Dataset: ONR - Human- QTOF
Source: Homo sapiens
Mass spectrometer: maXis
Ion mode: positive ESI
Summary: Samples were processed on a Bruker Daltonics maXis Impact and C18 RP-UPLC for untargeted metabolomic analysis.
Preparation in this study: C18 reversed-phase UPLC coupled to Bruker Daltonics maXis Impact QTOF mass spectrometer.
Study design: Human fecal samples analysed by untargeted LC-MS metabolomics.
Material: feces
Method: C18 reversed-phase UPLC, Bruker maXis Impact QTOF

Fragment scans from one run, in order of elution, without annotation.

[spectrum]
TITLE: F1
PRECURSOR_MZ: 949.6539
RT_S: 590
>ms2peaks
199.171 [8] | 227.202 [8] | 949.653 [1000]

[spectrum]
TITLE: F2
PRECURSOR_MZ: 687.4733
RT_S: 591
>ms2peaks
101.061 [11] | 227.205 [6] | 683.947 [5] | 684.467 [24] | 684.961 [6] | 685.492 [195] | 685.947 [5] | 687.472 [1000]

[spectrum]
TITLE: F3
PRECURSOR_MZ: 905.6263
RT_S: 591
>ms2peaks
199.171 [9] | 227.203 [10] | 228.207 [5] | 905.626 [1000]

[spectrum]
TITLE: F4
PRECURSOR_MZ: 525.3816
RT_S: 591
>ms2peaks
97.103 [6] | 215.055 [10] | 325.204 [5] | 453.320 [6] | 522.605 [139] | 523.360 [9] | 523.557 [8] | 523.607 [66] | 525.381 [1000]

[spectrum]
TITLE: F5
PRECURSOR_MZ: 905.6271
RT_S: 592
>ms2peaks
199.171 [9] | 227.203 [9] | 905.627 [1000]

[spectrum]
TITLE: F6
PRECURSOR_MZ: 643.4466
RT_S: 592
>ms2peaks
640.452 [8] | 640.912 [5] | 641.466 [89] | 643.446 [1000]

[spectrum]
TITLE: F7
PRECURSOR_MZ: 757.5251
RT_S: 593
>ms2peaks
117.092 [5] | 311.297 [6] | 754.500 [7] | 755.536 [56] | 757.525 [1000]

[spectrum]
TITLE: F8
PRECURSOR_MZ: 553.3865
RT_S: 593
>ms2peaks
298.350 [24] | 311.296 [19] | 312.301 [7] | 550.547 [8] | 550.634 [585] | 551.397 [25] | 551.638 [299] | 551.852 [6] | 553.387 [1000]

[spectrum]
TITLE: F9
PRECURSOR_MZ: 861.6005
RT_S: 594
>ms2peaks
199.171 [7] | 227.203 [8] | 861.600 [1000]

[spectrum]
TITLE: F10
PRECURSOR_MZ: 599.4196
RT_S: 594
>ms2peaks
315.146 [7] | 597.441 [32] | 599.419 [1000]

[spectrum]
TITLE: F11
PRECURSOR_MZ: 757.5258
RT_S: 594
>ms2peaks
117.092 [5] | 755.535 [30] | 757.526 [1000]

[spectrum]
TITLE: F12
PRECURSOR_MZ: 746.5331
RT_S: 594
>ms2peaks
81.033 [55] | 99.081 [49] | 115.075 [38] | 117.092 [398] | 175.135 [303] | 186.125 [40] | 233.175 [125] | 255.158 [42] | 291.217 [49] | 313.203 [47]
389.254 [58] | 429.290 [45] | 447.296 [44] | 487.333 [38] | 545.374 [39] | 603.417 [32] | 742.531 [85] | 742.986 [111] | 743.500 [1000] | 743.987 [115]
744.505 [561] | 744.996 [53]

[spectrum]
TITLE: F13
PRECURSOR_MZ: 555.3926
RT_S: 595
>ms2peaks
552.380 [39] | 552.642 [12] | 552.881 [28] | 553.387 [179] | 553.889 [102] | 555.393 [1000]

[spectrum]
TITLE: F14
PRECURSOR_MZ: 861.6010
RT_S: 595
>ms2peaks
199.172 [6] | 227.204 [6] | 861.601 [1000]

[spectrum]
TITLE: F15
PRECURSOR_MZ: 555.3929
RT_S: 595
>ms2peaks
552.379 [35] | 552.642 [11] | 552.881 [23] | 553.387 [108] | 553.889 [56] | 555.393 [1000]

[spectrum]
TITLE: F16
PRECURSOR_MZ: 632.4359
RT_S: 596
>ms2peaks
157.124 [6] | 311.298 [9] | 611.412 [12] | 611.916 [9] | 629.464 [36] | 630.466 [16] | 632.435 [1000]

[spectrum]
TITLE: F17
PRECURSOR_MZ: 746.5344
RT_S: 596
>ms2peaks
81.031 [18] | 115.076 [20] | 117.092 [133] | 157.105 [18] | 175.135 [107] | 176.138 [18] | 186.126 [26] | 233.177 [45] | 255.159 [25] | 291.220 [21]
313.201 [34] | 371.242 [19] | 389.256 [23] | 517.307 [39] | 518.313 [19] | 545.335 [35] | 603.416 [18] | 742.983 [56] | 743.499 [1000] | 743.994 [28]
744.503 [511] | 744.996 [32]

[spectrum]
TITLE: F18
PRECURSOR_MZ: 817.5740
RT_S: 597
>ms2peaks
227.203 [5] | 817.574 [1000]

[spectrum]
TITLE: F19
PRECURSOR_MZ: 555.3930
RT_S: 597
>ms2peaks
552.378 [44] | 552.640 [30] | 552.880 [34] | 553.389 [73] | 553.888 [29] | 555.393 [1000]

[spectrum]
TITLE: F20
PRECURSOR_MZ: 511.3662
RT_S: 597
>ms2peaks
509.352 [6] | 509.384 [10] | 511.366 [1000]

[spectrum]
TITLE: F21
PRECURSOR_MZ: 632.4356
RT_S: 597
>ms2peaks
215.128 [9] | 311.299 [17] | 339.333 [14] | 611.414 [18] | 611.911 [5] | 612.411 [5] | 629.466 [306] | 630.469 [124] | 632.435 [1000]

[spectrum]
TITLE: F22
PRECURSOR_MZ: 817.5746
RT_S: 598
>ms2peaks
817.575 [1000]

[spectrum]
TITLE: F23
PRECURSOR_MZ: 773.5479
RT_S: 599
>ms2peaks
770.556 [5] | 773.548 [1000]

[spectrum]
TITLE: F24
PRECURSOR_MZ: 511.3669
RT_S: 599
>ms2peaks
142.939 [6] | 227.092 [6] | 509.381 [8] | 511.367 [1000]

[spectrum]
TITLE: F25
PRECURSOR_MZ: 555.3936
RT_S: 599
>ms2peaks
142.941 [10] | 227.204 [13] | 271.121 [7] | 280.268 [7] | 282.283 [9] | 283.286 [5] | 299.311 [6] | 311.296 [9] | 465.358 [13] | 551.636 [10]
552.380 [27] | 552.639 [58] | 552.879 [13] | 553.387 [44] | 553.648 [12] | 553.889 [27] | 555.393 [1000]

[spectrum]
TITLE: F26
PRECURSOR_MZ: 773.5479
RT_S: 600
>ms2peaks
773.548 [1000]

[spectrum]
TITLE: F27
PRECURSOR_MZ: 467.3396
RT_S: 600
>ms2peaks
227.202 [9] | 465.356 [6] | 467.340 [1000]

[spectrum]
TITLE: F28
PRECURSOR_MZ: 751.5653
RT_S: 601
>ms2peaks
133.087 [17] | 171.140 [375] | 172.143 [43] | 199.171 [1000] | 200.174 [123] | 227.203 [935] | 228.207 [160] | 229.208 [15] | 255.235 [457] | 256.237 [73]
311.299 [17] | 339.330 [298] | 340.332 [57] | 341.331 [11] | 691.461 [13] | 706.473 [29] | 720.485 [20] | 747.986 [26] | 748.535 [67] | 749.008 [12]
749.492 [46] | 749.950 [13]

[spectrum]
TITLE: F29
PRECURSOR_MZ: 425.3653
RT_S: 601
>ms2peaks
305.141 [5] | 311.300 [5] | 423.312 [104] | 425.365 [1000]

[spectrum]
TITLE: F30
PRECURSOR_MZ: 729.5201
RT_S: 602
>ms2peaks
339.330 [14] | 727.496 [10] | 727.995 [7] | 729.520 [1000]

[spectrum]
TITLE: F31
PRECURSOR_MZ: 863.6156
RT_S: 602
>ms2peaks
227.202 [20] | 264.269 [22] | 467.335 [9] | 520.516 [8] | 729.518 [32] | 730.534 [16] | 731.533 [8] | 743.520 [9] | 745.524 [10] | 775.554 [14]
776.576 [13] | 803.531 [9] | 804.540 [7] | 805.528 [30] | 806.544 [10] | 859.599 [21] | 860.098 [15] | 860.583 [45] | 861.470 [14] | 861.599 [552]
861.863 [12] | 863.615 [1000]

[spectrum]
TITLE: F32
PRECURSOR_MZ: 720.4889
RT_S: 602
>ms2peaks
171.139 [25] | 199.172 [521] | 200.174 [50] | 227.203 [542] | 228.206 [48] | 243.198 [12] | 255.235 [25] | 311.299 [12] | 339.330 [19] | 538.529 [27]
539.530 [12] | 541.432 [21] | 601.450 [48] | 602.463 [13] | 661.470 [59] | 662.471 [17] | 717.490 [29] | 717.980 [13] | 718.465 [20] | 718.497 [21]
718.964 [14] | 720.489 [1000]

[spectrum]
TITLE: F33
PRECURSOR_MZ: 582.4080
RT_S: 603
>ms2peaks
227.202 [13] | 311.296 [6] | 579.387 [7] | 579.422 [9] | 579.671 [8] | 580.057 [8] | 580.420 [8] | 582.409 [1000]

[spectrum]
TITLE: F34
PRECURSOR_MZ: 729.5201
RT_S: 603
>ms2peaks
339.330 [7] | 729.520 [1000]

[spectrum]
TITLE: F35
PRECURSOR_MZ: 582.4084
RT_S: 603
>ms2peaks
227.204 [10] | 579.418 [7] | 579.668 [8] | 579.724 [6] | 580.386 [9] | 582.408 [1000]

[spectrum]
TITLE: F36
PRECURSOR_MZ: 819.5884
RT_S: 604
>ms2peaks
184.077 [25] | 699.487 [11] | 759.509 [16] | 760.523 [11] | 786.546 [44] | 787.051 [22] | 787.553 [16] | 815.568 [9] | 816.044 [15] | 816.563 [24]
817.019 [9] | 817.446 [10] | 817.573 [880] | 819.589 [1000]

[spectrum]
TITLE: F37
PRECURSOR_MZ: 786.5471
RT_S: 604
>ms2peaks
117.093 [11] | 175.133 [6] | 524.509 [9] | 729.521 [68] | 730.524 [31] | 731.530 [18] | 732.534 [7] | 783.503 [8] | 783.566 [12] | 784.503 [7]
784.575 [9] | 785.019 [8] | 786.545 [1000]

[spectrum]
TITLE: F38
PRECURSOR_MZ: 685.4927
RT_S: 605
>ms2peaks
339.329 [14] | 685.493 [1000]

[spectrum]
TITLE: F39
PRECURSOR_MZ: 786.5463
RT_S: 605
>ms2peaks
117.092 [6] | 175.135 [6] | 524.507 [7] | 729.518 [40] | 730.522 [14] | 731.531 [9] | 783.514 [8] | 783.562 [8] | 784.515 [7] | 786.546 [1000]

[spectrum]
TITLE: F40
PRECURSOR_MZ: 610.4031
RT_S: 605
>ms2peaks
199.172 [6] | 227.203 [84] | 228.203 [10] | 255.237 [6] | 283.266 [6] | 357.194 [7] | 385.229 [6] | 487.380 [14] | 547.402 [32] | 548.406 [11]
607.425 [54] | 608.422 [17] | 610.402 [1000]

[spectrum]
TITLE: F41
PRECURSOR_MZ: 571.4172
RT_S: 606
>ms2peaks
115.113 [88] | 117.093 [95] | 164.921 [53] | 173.154 [311] | 174.160 [54] | 199.134 [90] | 227.203 [179] | 231.197 [70] | 311.223 [54] | 371.242 [63]
387.275 [68] | 427.315 [64] | 429.286 [92] | 445.327 [81] | 485.345 [54] | 503.357 [54] | 509.310 [52] | 541.372 [49] | 568.400 [100] | 569.324 [88]
569.409 [1000] | 571.420 [629]

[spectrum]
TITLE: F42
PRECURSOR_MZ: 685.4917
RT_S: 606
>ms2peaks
339.329 [5] | 685.491 [1000]

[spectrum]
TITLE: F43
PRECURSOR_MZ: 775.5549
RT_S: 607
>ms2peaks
81.032 [27] | 115.075 [29] | 117.092 [169] | 175.135 [101] | 176.136 [22] | 186.125 [50] | 233.175 [81] | 234.178 [16] | 255.158 [25] | 291.220 [24]
313.202 [16] | 331.214 [24] | 371.245 [20] | 389.254 [36] | 429.286 [23] | 447.299 [14] | 487.326 [24] | 661.456 [15] | 719.496 [24] | 772.528 [32]
773.545 [1000] | 775.557 [356]

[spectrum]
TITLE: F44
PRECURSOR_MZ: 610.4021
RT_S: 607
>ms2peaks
109.101 [5] | 227.202 [61] | 228.203 [5] | 255.235 [6] | 283.272 [8] | 311.296 [6] | 357.191 [9] | 385.228 [5] | 487.381 [22] | 488.382 [11]
547.400 [42] | 548.407 [16] | 549.404 [6] | 607.422 [84] | 608.427 [44] | 608.880 [6] | 610.401 [1000]

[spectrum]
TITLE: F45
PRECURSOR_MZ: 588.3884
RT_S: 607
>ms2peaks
227.202 [61] | 228.206 [11] | 558.016 [7] | 585.403 [5] | 585.435 [8] | 588.388 [1000]

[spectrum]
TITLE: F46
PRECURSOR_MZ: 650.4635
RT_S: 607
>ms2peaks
81.031 [49] | 99.081 [108] | 115.075 [89] | 117.091 [48] | 157.123 [567] | 158.127 [113] | 215.166 [95] | 283.264 [48] | 295.190 [79] | 353.234 [92]
371.242 [142] | 411.276 [66] | 429.284 [171] | 487.325 [88] | 508.513 [1000] | 509.519 [391] | 510.517 [73] | 545.368 [59] | 647.427 [391] | 647.921 [194]
648.448 [208] | 650.465 [59]

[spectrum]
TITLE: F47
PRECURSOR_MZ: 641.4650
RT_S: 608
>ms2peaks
339.328 [8] | 641.464 [1000]

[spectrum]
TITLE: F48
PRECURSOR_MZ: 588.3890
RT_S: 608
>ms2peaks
95.087 [5] | 199.169 [5] | 227.202 [61] | 228.204 [10] | 558.024 [8] | 585.446 [6] | 588.388 [1000]

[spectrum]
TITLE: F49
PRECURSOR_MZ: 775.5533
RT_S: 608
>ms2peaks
81.031 [101] | 99.082 [62] | 101.061 [74] | 115.077 [115] | 117.091 [563] | 157.105 [52] | 175.134 [331] | 186.123 [79] | 233.177 [173] | 291.219 [73]
313.201 [85] | 331.212 [61] | 371.244 [55] | 389.257 [85] | 429.287 [53] | 447.296 [72] | 487.324 [84] | 545.371 [54] | 719.498 [96] | 772.534 [74]
773.546 [1000] | 775.558 [251]

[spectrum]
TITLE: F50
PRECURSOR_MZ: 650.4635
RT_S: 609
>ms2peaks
81.032 [75] | 99.081 [166] | 115.078 [148] | 157.123 [656] | 158.129 [58] | 215.164 [117] | 255.155 [78] | 295.187 [69] | 371.244 [127] | 411.271 [57]
429.287 [139] | 469.316 [64] | 487.326 [75] | 508.515 [1000] | 509.516 [419] | 510.513 [84] | 527.356 [79] | 647.438 [410] | 647.925 [93] | 648.435 [168]
648.931 [71] | 650.461 [70]

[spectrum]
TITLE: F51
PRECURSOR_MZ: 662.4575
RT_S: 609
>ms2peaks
157.125 [20] | 171.139 [161] | 199.171 [118] | 227.203 [174] | 255.235 [231] | 256.238 [33] | 640.432 [34] | 640.931 [21] | 659.442 [162] | 659.464 [150]
659.938 [72] | 660.447 [192] | 660.949 [111] | 662.457 [1000]

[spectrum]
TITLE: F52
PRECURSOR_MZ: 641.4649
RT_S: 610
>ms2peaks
641.465 [1000]

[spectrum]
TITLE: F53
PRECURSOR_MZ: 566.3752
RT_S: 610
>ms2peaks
227.202 [48] | 228.206 [9] | 282.280 [35] | 283.281 [7] | 299.310 [7] | 309.331 [6] | 310.312 [30] | 327.338 [8] | 564.614 [10] | 566.375 [1000]

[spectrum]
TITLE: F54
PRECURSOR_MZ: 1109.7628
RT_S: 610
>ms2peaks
121.107 [6] | 159.120 [7] | 227.201 [30] | 228.205 [17] | 1046.651 [6] | 1078.646 [5] | 1105.674 [36] | 1105.797 [8] | 1106.681 [49] | 1106.799 [6]
1107.686 [21] | 1108.106 [8] | 1109.763 [1000]

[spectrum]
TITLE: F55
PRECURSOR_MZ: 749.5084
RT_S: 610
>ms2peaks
101.059 [18] | 311.297 [6] | 566.384 [6] | 567.382 [6] | 629.485 [5] | 685.495 [11] | 689.493 [9] | 690.499 [6] | 691.474 [8] | 745.516 [8]
746.488 [17] | 746.536 [14] | 747.400 [7] | 747.529 [101] | 747.986 [13] | 749.507 [1000]

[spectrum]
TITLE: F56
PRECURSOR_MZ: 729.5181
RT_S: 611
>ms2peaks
101.060 [42] | 117.091 [27] | 149.134 [13] | 175.144 [15] | 227.202 [32] | 252.263 [19] | 264.270 [69] | 265.276 [24] | 282.282 [18] | 532.508 [16]
613.455 [16] | 673.468 [46] | 674.471 [19] | 685.452 [14] | 725.963 [25] | 726.483 [236] | 726.794 [14] | 726.986 [105] | 727.130 [13] | 727.485 [174]
727.984 [92] | 729.518 [1000]

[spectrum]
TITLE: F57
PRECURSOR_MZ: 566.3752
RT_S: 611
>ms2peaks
164.922 [12] | 199.171 [7] | 227.202 [36] | 228.204 [6] | 255.233 [5] | 281.295 [9] | 282.281 [44] | 283.280 [7] | 299.309 [12] | 310.314 [42]
311.319 [11] | 327.338 [11] | 563.377 [6] | 564.613 [8] | 566.375 [1000]

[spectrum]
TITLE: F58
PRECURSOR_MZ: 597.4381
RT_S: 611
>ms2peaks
597.438 [1000]

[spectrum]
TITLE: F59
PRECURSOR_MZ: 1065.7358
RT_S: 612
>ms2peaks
227.201 [20] | 228.207 [9] | 1063.669 [7] | 1065.735 [1000]

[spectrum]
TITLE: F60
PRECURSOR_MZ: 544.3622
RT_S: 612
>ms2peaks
227.203 [52] | 228.205 [7] | 255.232 [6] | 528.483 [6] | 542.377 [6] | 542.431 [6] | 544.362 [1000]

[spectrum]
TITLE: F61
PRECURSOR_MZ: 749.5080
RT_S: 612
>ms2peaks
101.061 [16] | 175.133 [7] | 207.132 [6] | 227.199 [6] | 309.284 [6] | 687.441 [6] | 719.997 [5] | 746.494 [17] | 746.979 [12] | 747.153 [5]
747.529 [93] | 747.992 [8] | 749.507 [1000]

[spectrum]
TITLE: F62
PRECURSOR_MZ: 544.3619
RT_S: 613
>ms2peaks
181.086 [9] | 197.083 [6] | 199.174 [6] | 227.204 [41] | 228.207 [6] | 541.383 [6] | 542.373 [6] | 544.362 [1000]

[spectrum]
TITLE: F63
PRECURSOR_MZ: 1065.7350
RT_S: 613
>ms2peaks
227.201 [21] | 228.207 [11] | 1063.655 [9] | 1063.733 [6] | 1065.735 [1000]
